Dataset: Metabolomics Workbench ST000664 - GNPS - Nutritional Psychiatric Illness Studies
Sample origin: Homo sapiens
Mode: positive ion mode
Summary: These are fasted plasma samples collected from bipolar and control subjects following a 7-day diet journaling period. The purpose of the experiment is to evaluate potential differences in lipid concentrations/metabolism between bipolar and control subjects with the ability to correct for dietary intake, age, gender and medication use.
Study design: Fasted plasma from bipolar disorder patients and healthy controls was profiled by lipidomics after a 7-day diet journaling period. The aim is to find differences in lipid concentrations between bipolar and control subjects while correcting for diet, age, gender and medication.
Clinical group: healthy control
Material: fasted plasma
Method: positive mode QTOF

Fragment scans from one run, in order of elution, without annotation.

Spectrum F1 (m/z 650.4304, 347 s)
# Product m/z | intensity %
83.086 | 1
100.115 | 13
327.078 | 2
439.194 | 2
439.214 | 3
443.342 | 2
495.276 | 1
551.336 | 4
633.477 | 1
650.433 | 100

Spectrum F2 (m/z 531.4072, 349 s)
# Product m/z | intensity %
57.072 | 38
59.063 | 14
73.034 | 12
77.003 | 8
81.072 | 13
105.001 | 28
113.133 | 5
123.016 | 21
195.038 | 59
237.104 | 22
273.181 | 46
291.195 | 100
345.197 | 44
345.213 | 26
411.029 | 14
427.036 | 29

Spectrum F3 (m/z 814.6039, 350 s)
# Product m/z | intensity %
184.073 | 15
756.549 | 100
814.599 | 18

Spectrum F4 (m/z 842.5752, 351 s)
# Product m/z | intensity %
184.073 | 15
725.562 | 6
756.551 | 6
783.426 | 4
783.554 | 10
784.573 | 100
812.542 | 4

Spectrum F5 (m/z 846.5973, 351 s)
# Product m/z | intensity %
184.073 | 14
444.220 | 1
445.220 | 1
504.287 | 1
667.501 | 1
725.558 | 1
726.551 | 2
742.518 | 3
749.527 | 1
749.551 | 1
760.517 | 1
786.565 | 5
787.488 | 1
788.581 | 11
788.636 | 2
843.871 | 1
843.906 | 1
846.592 | 100

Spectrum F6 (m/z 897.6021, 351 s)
# Product m/z | intensity %
184.073 | 20
703.571 | 100
897.598 | 18

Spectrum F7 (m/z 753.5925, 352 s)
# Product m/z | intensity %
124.998 | 2
184.073 | 51
185.074 | 3
478.336 | 4
542.483 | 10
543.491 | 6
546.310 | 3
598.508 | 3
619.467 | 9
620.484 | 7
666.463 | 5
666.488 | 8
666.507 | 3
667.484 | 7
694.452 | 4
703.567 | 29
703.619 | 3
704.576 | 16
725.551 | 39
726.561 | 33
726.590 | 7
743.459 | 8
744.453 | 4
744.480 | 3
753.583 | 100

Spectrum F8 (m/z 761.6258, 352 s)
# Product m/z | intensity %
184.073 | 31
703.570 | 100
761.624 | 12

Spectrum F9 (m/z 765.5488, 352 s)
# Product m/z | intensity %
86.098 | 2
184.074 | 30
185.073 | 3
186.078 | 2
666.501 | 2
703.556 | 8
706.581 | 3
706.605 | 2
707.528 | 4
707.576 | 17
707.605 | 2
707.627 | 2
725.566 | 5
726.529 | 2
734.534 | 2
734.564 | 2
756.564 | 4
763.179 | 2
765.557 | 100

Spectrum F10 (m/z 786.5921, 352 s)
# Product m/z | intensity %
184.073 | 11
601.522 | 4
666.471 | 5
667.483 | 17
725.556 | 12
726.558 | 100
786.583 | 85

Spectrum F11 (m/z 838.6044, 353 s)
# Product m/z | intensity %
184.074 | 13
780.550 | 100
838.603 | 15

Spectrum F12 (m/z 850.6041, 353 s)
# Product m/z | intensity %
184.073 | 13
792.550 | 100
850.605 | 17

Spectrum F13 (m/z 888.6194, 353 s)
# Product m/z | intensity %
184.073 | 10
628.536 | 9
830.565 | 100
888.615 | 16

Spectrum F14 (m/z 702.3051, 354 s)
# Product m/z | intensity %
184.074 | 100
185.075 | 13
355.049 | 9
355.083 | 7
371.114 | 11
405.965 | 5

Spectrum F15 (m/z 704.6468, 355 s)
# Product m/z | intensity %
125.001 | 9
184.075 | 100
184.964 | 8
185.077 | 42
686.564 | 15
702.321 | 8

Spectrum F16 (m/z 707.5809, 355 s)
# Product m/z | intensity %
184.074 | 26
185.078 | 12
186.078 | 12
187.082 | 4
704.591 | 1
705.297 | 1
707.583 | 100

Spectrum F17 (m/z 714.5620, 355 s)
# Product m/z | intensity %
184.074 | 36
542.487 | 28
573.485 | 7
666.477 | 54
703.572 | 100

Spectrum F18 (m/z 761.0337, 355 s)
# Product m/z | intensity %
184.073 | 30
703.570 | 100
761.031 | 12

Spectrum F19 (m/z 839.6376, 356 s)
# Product m/z | intensity %
184.074 | 12
780.547 | 8
781.554 | 100

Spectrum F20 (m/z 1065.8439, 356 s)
# Product m/z | intensity %
184.074 | 18
264.264 | 10
520.515 | 11
542.479 | 11
666.479 | 11
703.570 | 100
703.630 | 5
725.556 | 89
726.538 | 4
726.585 | 10
1065.835 | 38

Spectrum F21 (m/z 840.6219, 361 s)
# Product m/z | intensity %
184.074 | 13
782.563 | 100
840.615 | 15

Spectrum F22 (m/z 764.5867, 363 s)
# Product m/z | intensity %
184.073 | 28
337.274 | 5
623.500 | 66
706.534 | 100

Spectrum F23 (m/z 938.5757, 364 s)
# Product m/z | intensity %
184.074 | 13
744.551 | 100
938.572 | 34

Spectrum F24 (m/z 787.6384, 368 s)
# Product m/z | intensity %
184.073 | 33
727.567 | 16
729.586 | 100

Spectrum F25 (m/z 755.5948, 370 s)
# Product m/z | intensity %
184.074 | 37
572.474 | 4
696.468 | 4
755.599 | 100

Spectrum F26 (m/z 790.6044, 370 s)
# Product m/z | intensity %
184.074 | 19
369.349 | 18
404.385 | 4
732.551 | 100

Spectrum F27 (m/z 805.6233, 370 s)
# Product m/z | intensity %
184.073 | 38
622.493 | 2
746.460 | 2
746.489 | 3
782.569 | 4
805.615 | 100

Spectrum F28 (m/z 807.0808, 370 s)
# Product m/z | intensity %
125.000 | 9
184.074 | 100
185.076 | 13
803.973 | 5
804.974 | 5

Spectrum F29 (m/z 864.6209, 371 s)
# Product m/z | intensity %
184.074 | 12
806.566 | 100
864.621 | 12

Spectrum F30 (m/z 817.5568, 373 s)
# Product m/z | intensity %
184.073 | 41
645.485 | 17
758.561 | 5
759.566 | 71
769.472 | 19
806.566 | 100
807.571 | 18
808.571 | 13
809.574 | 12
810.577 | 7

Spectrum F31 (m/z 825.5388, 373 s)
# Product m/z | intensity %
184.073 | 7
186.075 | 1
478.330 | 8
491.259 | 1
533.315 | 1
550.252 | 1
550.319 | 10
551.335 | 1
623.501 | 4
624.516 | 1
642.534 | 2
645.488 | 2
661.428 | 1
697.425 | 3
712.272 | 1
766.531 | 1
766.571 | 2
767.578 | 15
772.518 | 1
783.579 | 1
785.432 | 1
785.455 | 1
806.568 | 5
807.562 | 1
807.582 | 2
809.594 | 1
822.895 | 2
825.543 | 100

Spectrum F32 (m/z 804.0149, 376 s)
# Product m/z | intensity %
125.000 | 4
146.981 | 4
184.073 | 85
185.078 | 7
478.331 | 5
496.336 | 9
526.332 | 6
599.492 | 6
621.483 | 89
745.476 | 81
758.567 | 91
782.564 | 100
783.570 | 70
784.575 | 25

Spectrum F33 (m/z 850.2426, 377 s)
# Product m/z | intensity %
184.070 | 20
207.034 | 8
221.098 | 3
223.064 | 9
267.002 | 9
267.018 | 5
281.054 | 45
297.067 | 4
297.092 | 10
341.010 | 17
341.029 | 12
355.067 | 78
355.086 | 18
359.035 | 6
371.103 | 70
429.088 | 45
445.109 | 25
445.127 | 13
445.136 | 7
503.115 | 22
519.139 | 17
792.600 | 20
815.185 | 15
815.219 | 28
850.254 | 100

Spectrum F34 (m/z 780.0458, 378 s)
# Product m/z | intensity %
184.073 | 54
185.076 | 7
597.484 | 6
721.473 | 7
758.564 | 69
759.568 | 100
760.569 | 48

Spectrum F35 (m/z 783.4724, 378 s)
# Product m/z | intensity %
125.000 | 9
184.073 | 100
184.963 | 7
185.075 | 36
497.338 | 4
781.057 | 17

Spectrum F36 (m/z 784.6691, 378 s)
# Product m/z | intensity %
125.000 | 5
184.073 | 100
185.076 | 51
186.077 | 24
782.052 | 12

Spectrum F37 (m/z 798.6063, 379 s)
# Product m/z | intensity %
184.073 | 100
185.075 | 7
739.445 | 24
739.479 | 10

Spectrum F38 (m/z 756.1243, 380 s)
# Product m/z | intensity %
184.073 | 100
185.079 | 7

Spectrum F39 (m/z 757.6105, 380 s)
# Product m/z | intensity %
184.073 | 100
185.075 | 6

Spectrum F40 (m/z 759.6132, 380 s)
# Product m/z | intensity %
86.098 | 5
125.000 | 12
184.073 | 100
184.851 | 6
184.962 | 8
185.075 | 39
496.337 | 5
497.341 | 7
576.502 | 4
757.137 | 23

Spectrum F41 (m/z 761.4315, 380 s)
# Product m/z | intensity %
184.073 | 100
185.076 | 47
186.078 | 34
187.080 | 5
759.133 | 7

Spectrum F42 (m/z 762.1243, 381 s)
# Product m/z | intensity %
184.073 | 100
185.076 | 43
186.077 | 34
187.081 | 6

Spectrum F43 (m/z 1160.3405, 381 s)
# Product m/z | intensity %
184.073 | 13
580.524 | 7
721.483 | 6
745.486 | 4
758.569 | 61
759.572 | 13
780.548 | 100
781.548 | 21
782.562 | 24
782.600 | 7
804.549 | 46
1160.339 | 39

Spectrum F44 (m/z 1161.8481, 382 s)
# Product m/z | intensity %
184.073 | 8
758.562 | 100
759.569 | 22
780.551 | 13
781.551 | 10
782.565 | 40
783.567 | 18
784.578 | 8
804.555 | 5
805.568 | 4
806.563 | 10
807.569 | 5
808.580 | 27
1161.842 | 10

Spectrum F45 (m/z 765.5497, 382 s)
# Product m/z | intensity %
579.532 | 26
580.537 | 62
623.502 | 8
624.505 | 100

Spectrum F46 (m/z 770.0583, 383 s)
# Product m/z | intensity %
184.073 | 6
579.533 | 17
580.537 | 100
581.540 | 39
752.551 | 5
758.563 | 12
759.565 | 10

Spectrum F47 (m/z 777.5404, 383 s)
# Product m/z | intensity %
184.073 | 4
185.079 | 1
419.256 | 1
443.257 | 1
478.262 | 1
478.326 | 13
490.328 | 1
502.334 | 13
503.340 | 2
504.345 | 1
521.298 | 1
575.504 | 6
576.513 | 1
580.525 | 1
581.537 | 2
592.541 | 1
637.414 | 1
640.271 | 1
649.419 | 4
649.454 | 1
718.506 | 1
737.446 | 4
758.546 | 2
758.578 | 2
758.603 | 1
760.585 | 1
772.561 | 1
777.540 | 100

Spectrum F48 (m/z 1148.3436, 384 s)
# Product m/z | intensity %
184.076 | 8
721.490 | 5
746.569 | 12
758.563 | 100
759.558 | 4
759.586 | 8
760.585 | 9
780.547 | 89
785.592 | 6

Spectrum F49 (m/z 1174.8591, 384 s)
# Product m/z | intensity %
184.074 | 19
747.498 | 5
758.564 | 100
759.573 | 34
760.579 | 5
780.543 | 26
781.553 | 16
782.562 | 47
783.569 | 22
784.580 | 81
785.581 | 25
786.577 | 5
806.565 | 45
807.565 | 25
808.579 | 66
809.587 | 22
830.561 | 4
832.577 | 10
1174.847 | 42

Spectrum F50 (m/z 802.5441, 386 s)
# Product m/z | intensity %
184.073 | 100
185.075 | 9
478.323 | 33
478.339 | 7
502.325 | 49
504.279 | 5
504.327 | 12
504.341 | 21
526.325 | 29
575.510 | 11
579.543 | 7
601.505 | 7
603.523 | 11
625.515 | 8
674.450 | 10
674.936 | 8
743.486 | 18
744.562 | 12
744.597 | 17
758.534 | 8
758.567 | 41
782.557 | 10
783.557 | 6
784.574 | 44
784.632 | 9
785.563 | 26
785.599 | 18
792.601 | 6

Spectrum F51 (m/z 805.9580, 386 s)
# Product m/z | intensity %
184.073 | 82
185.077 | 5
623.498 | 12
747.488 | 13
747.568 | 16
784.581 | 81
785.585 | 100
786.586 | 23
